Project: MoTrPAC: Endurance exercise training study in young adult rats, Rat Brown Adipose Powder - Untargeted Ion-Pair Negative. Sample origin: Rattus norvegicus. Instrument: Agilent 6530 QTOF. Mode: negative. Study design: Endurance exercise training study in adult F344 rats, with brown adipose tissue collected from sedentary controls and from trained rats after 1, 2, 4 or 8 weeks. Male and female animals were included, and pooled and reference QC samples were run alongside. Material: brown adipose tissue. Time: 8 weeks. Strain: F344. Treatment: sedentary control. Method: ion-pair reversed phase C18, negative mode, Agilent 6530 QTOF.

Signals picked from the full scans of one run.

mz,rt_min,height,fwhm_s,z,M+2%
612.547,16.18,2.5e3,10,-,-
989.755,16.18,2.4e3,4,1,54
889.724,16.20,1.4e4,6,1,23
1095.218,16.20,1.2e4,17,1,13
463.160,16.20,1.1e4,7,1,42
613.522,16.20,6.7e3,7,1,-
130.944,16.20,4.7e3,37,-,-
971.727,16.20,4.6e3,5,1,-
533.207,16.20,4.1e3,7,1,-
749.493,16.20,3.8e3,6,1,-
527.258,16.20,3.5e3,7,-,-
317.226,16.20,2.8e3,5,-,-
755.440,16.20,2.8e3,7,1,-
651.448,16.20,2.7e3,9,1,-
974.569,16.20,2.4e3,8,-,-
410.287,16.20,2.4e3,10,-,-
424.190,16.20,2.4e3,7,-,-
451.204,16.21,8.7e3,9,1,-
752.467,16.21,5.4e3,5,1,-
381.174,16.21,3.4e3,5,1,-
761.414,16.21,2.8e3,6,-,-
536.181,16.21,2.4e3,7,-,-
818.627,16.23,4.5e3,7,1,-
771.481,16.23,4.0e3,8,-,-
611.544,16.25,4.6e3,10,-,-
768.550,16.26,2.7e3,5,-,-
495.311,16.26,2.7e3,7,-,-
634.271,16.28,1.4e4,7,1,-
719.248,16.28,1.3e4,6,1,-
974.180,16.28,6.2e3,6,1,-
1059.158,16.28,5.0e3,6,1,-
987.678,16.28,4.1e3,6,1,-
1072.657,16.28,2.8e3,5,1,-
804.226,16.30,1.1e4,6,1,-
578.350,16.30,9.7e3,5,1,16
889.204,16.30,7.1e3,7,1,-
546.318,16.30,5.1e3,7,1,-
1144.136,16.30,4.0e3,6,1,-
552.341,16.30,3.3e3,8,1,-
527.310,16.30,2.8e3,7,1,-
373.296,16.31,6.0e3,5,1,-
551.504,16.31,3.3e3,8,1,-
298.156,16.31,2.9e3,54,-,-
351.252,16.33,6.5e3,5,-,-
354.226,16.33,5.8e3,5,1,-
418.300,16.33,5.0e3,5,1,-
319.264,16.33,3.3e3,7,-,-
569.358,16.35,5.5e3,7,1,-
566.382,16.35,2.9e3,8,1,-
656.369,16.36,2.3e3,4,1,-
401.899,16.38,1.0e4,55,-,-
708.327,16.38,3.8e3,7,1,-
492.321,16.38,3.6e3,10,-,-
391.288,16.38,2.7e3,8,-,-
410.162,16.38,2.7e3,58,1,-
490.332,16.40,4.2e3,6,-,-
443.248,16.40,2.9e3,6,-,-
953.041,16.40,2.4e3,57,-,-
826.787,16.41,1.2e4,52,-,-
604.365,16.41,7.2e3,6,-,-
444.315,16.41,7.1e3,5,1,-
506.243,16.41,2.4e3,6,-,-
596.393,16.43,1.3e4,8,1,9
637.518,16.43,7.9e3,5,1,-
615.535,16.43,7.9e3,4,1,-
386.327,16.43,7.3e3,7,1,-
684.346,16.43,5.4e3,8,1,-
854.300,16.43,5.4e3,6,1,-
474.245,16.43,4.8e3,5,-,-
939.277,16.43,4.5e3,7,1,-
830.628,16.43,3.8e3,6,1,-
769.323,16.43,3.6e3,7,1,-
489.175,16.43,3.2e3,6,-,-
399.322,16.43,2.4e3,30,-,-
467.286,16.45,4.0e3,8,1,-
494.328,16.45,3.0e3,15,-,-
1024.254,16.45,2.6e3,8,-,-
481.124,16.45,2.3e3,51,-,-
741.809,16.46,1.2e4,55,1,-
389.308,16.46,1.1e4,41,1,-
861.501,16.46,8.2e3,5,1,-
1166.697,16.46,5.9e3,43,1,-
580.341,16.46,4.4e3,5,1,-
649.366,16.46,3.0e3,6,1,-
357.280,16.48,1.1e4,9,1,-
911.764,16.48,9.7e3,52,-,-
996.742,16.48,9.2e3,50,1,-
1122.996,16.48,2.7e3,31,-,-
486.876,16.50,1.3e4,56,-,-
1081.719,16.50,8.0e3,45,-,-
848.563,16.50,4.5e3,16,-,-
396.147,16.50,4.1e3,54,-,-
571.854,16.51,1.3e4,55,-,-
351.252,16.51,1.2e4,5,1,-
466.330,16.51,9.0e3,5,1,-
316.921,16.51,5.4e3,48,-,-
539.505,16.51,3.2e3,5,-,-
436.229,16.51,2.7e3,5,-,-
354.226,16.53,1.2e4,6,1,-
566.101,16.53,2.7e3,55,-,-
1038.019,16.53,2.3e3,56,-,-
651.079,16.55,2.7e3,42,-,-
980.435,16.56,8.9e3,6,1,19
445.369,16.56,8.2e3,6,1,-
772.513,16.56,5.2e3,15,1,-
141.017,16.56,3.9e3,36,-,-
493.327,16.56,3.4e3,7,-,-
512.301,16.56,2.7e3,5,-,-
716.459,16.56,2.4e3,8,1,-
459.328,16.58,6.7e3,4,-,-
494.298,16.58,4.4e3,15,-,-
748.486,16.58,4.1e3,8,1,-
1021.495,16.58,2.9e3,43,-,-
527.312,16.58,2.9e3,6,-,-
847.538,16.58,2.6e3,6,-,-
1106.471,16.58,2.3e3,41,-,-
851.540,16.60,1.2e4,30,1,19
936.518,16.60,4.3e3,34,1,-
877.556,16.60,4.3e3,28,1,-
571.373,16.61,7.6e3,8,1,11
461.274,16.61,3.9e3,7,1,-
568.397,16.61,3.0e3,9,1,-
377.268,16.63,5.2e3,5,1,-
1006.450,16.63,3.7e3,8,1,-
572.313,16.63,3.0e3,8,1,-
656.831,16.65,1.2e4,56,-,-
380.242,16.65,4.8e3,6,1,-
407.295,16.65,3.3e3,5,1,-
481.301,16.65,2.9e3,5,-,-
1190.446,16.66,3.7e3,39,1,21
297.277,16.68,2.4e3,5,-,-
1105.469,16.70,4.7e3,39,-,-
868.064,16.70,3.0e3,48,-,-
544.280,16.71,5.0e3,34,1,-
59.014,16.73,1.4e4,18,-,-
821.563,16.75,4.7e3,24,-,-
231.943,16.76,6.1e3,46,-,-
511.346,16.76,2.7e3,9,1,-
415.324,16.76,2.3e3,8,-,-
935.515,16.78,8.9e3,39,-,-
767.561,16.78,4.0e3,38,-,-
63.993,16.78,3.9e3,62,-,-
736.524,16.78,3.8e3,33,1,-
590.392,16.78,3.3e3,18,-,-
589.389,16.80,4.1e3,66,-,-
721.314,16.81,1.1e4,7,1,-
806.291,16.81,8.5e3,7,1,-
976.246,16.81,4.8e3,6,1,-
1061.222,16.81,3.3e3,7,1,-
633.361,16.81,3.2e3,7,1,-
1146.201,16.81,2.7e3,7,-,-
891.269,16.83,6.7e3,5,1,-
817.575,16.83,4.2e3,22,-,-
365.267,16.84,7.4e3,6,-,-
368.241,16.84,7.2e3,7,1,-
580.381,16.84,6.9e3,10,1,-
602.363,16.84,2.7e3,12,-,-
311.296,16.84,2.5e3,11,-,-
494.299,16.86,4.7e3,30,-,-
297.153,16.88,1.4e4,118,-,-
819.551,16.88,1.0e4,32,1,-
369.300,16.88,2.9e3,9,-,-
626.547,16.88,2.4e3,24,-,-
610.409,16.89,6.6e3,7,1,-
484.276,16.89,3.8e3,10,1,-
662.352,16.89,3.4e3,7,1,-
729.593,16.89,3.0e3,8,-,-
577.375,16.91,1.3e4,6,1,8
804.639,16.91,1.2e4,25,-,-
328.198,16.91,5.0e3,66,-,-
750.541,16.91,4.0e3,36,1,-
863.574,16.91,2.3e3,22,-,-
759.566,16.93,1.2e4,31,1,-
848.535,16.93,4.2e3,28,-,-
606.397,16.93,3.4e3,8,-,-
741.647,16.93,3.2e3,27,1,57
845.567,16.93,2.3e3,22,-,-
1019.489,16.94,1.3e4,40,-,-
816.575,16.94,5.6e3,29,-,-
843.570,16.94,4.7e3,27,-,-
651.593,16.94,4.6e3,16,1,27
791.521,16.94,4.1e3,17,-,-
413.327,16.94,2.9e3,15,-,-
856.572,16.94,2.8e3,14,-,-
846.558,16.96,5.1e3,36,-,-
859.548,16.96,3.9e3,13,-,-
933.507,16.96,2.3e3,22,-,-
359.295,16.99,1.0e4,7,1,-
945.487,16.99,5.1e3,7,1,-
465.175,17.01,1.2e4,10,1,46
453.220,17.01,8.9e3,9,1,-
529.273,17.01,3.2e3,7,-,-
548.267,17.01,2.9e3,6,-,-
319.241,17.01,2.6e3,6,-,-
674.495,17.03,1.2e4,7,1,-
613.559,17.03,6.5e3,10,1,-
756.504,17.03,5.6e3,7,1,-
753.524,17.03,5.5e3,7,-,-
532.248,17.03,5.4e3,8,-,-
983.816,17.03,5.3e3,9,1,-
